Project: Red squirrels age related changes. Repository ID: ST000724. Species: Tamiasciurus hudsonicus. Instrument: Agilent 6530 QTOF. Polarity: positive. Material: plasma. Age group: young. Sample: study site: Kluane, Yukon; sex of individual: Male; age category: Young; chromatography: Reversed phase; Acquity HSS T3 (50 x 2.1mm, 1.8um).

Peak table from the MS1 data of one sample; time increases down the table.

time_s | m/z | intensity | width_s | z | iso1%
1273 | 659.429 | 7.8e3 | 3 | 1 | 43
1274 | 341.210 | 4.9e3 | 3 | - | -
1274 | 308.221 | 3.4e3 | 5 | - | -
1274 | 445.257 | 3.0e3 | 4 | 1 | 30
1274 | 253.216 | 7.2e3 | 7 | 1 | 21
1274 | 455.314 | 5.1e3 | 4 | 1 | 40
1274 | 433.330 | 3.5e3 | 4 | - | -
1275 | 403.246 | 4.7e3 | 4 | 1 | 26
1276 | 337.236 | 1.6e4 | 19 | 1 | 20
1276 | 482.310 | 4.2e3 | 13 | 1 | 50
1276 | 427.248 | 4.1e3 | 3 | 1 | 31
1276 | 540.366 | 7.5e3 | 4 | 1 | 32
1276 | 266.180 | 5.6e3 | 5 | - | -
1276 | 562.348 | 3.7e3 | 5 | 1 | 41
1277 | 183.174 | 1.3e4 | 5 | 1 | 19
1277 | 243.196 | 1.2e4 | 4 | 1 | 15
1277 | 378.258 | 6.4e3 | 5 | 1 | 30
1277 | 562.352 | 4.2e3 | 4 | 1 | 37
1277 | 317.261 | 7.8e3 | 3 | - | -
1277 | 355.219 | 6.7e3 | 4 | - | -
1277 | 360.311 | 5.7e3 | 3 | - | -
1277 | 318.218 | 4.1e3 | 5 | - | -
1277 | 198.624 | 4.0e3 | 5 | - | -
1278 | 299.258 | 1.6e4 | 4 | 1 | 21
1278 | 309.204 | 1.4e4 | 4 | 1 | 16
1278 | 269.212 | 6.6e3 | 5 | - | -
1278 | 283.232 | 4.7e3 | 4 | - | -
1278 | 198.626 | 3.9e3 | 4 | - | -
1278 | 178.112 | 3.7e3 | 4 | 2 | 26
1278 | 263.236 | 3.0e3 | 3 | - | -
1279 | 289.251 | 6.6e3 | 4 | 1 | 27
1279 | 182.985 | 3.6e3 | 4 | - | -
1279 | 307.260 | 3.2e3 | 4 | - | -
1279 | 347.253 | 1.6e4 | 3 | 1 | 23
1280 | 402.357 | 4.3e3 | 4 | - | -
1280 | 371.325 | 7.0e3 | 4 | - | -
1280 | 393.294 | 3.1e3 | 4 | - | -
1281 | 349.237 | 3.0e3 | 11 | - | -
1282 | 427.284 | 3.9e3 | 3 | 1 | 35
1282 | 172.976 | 3.5e3 | 35 | - | -
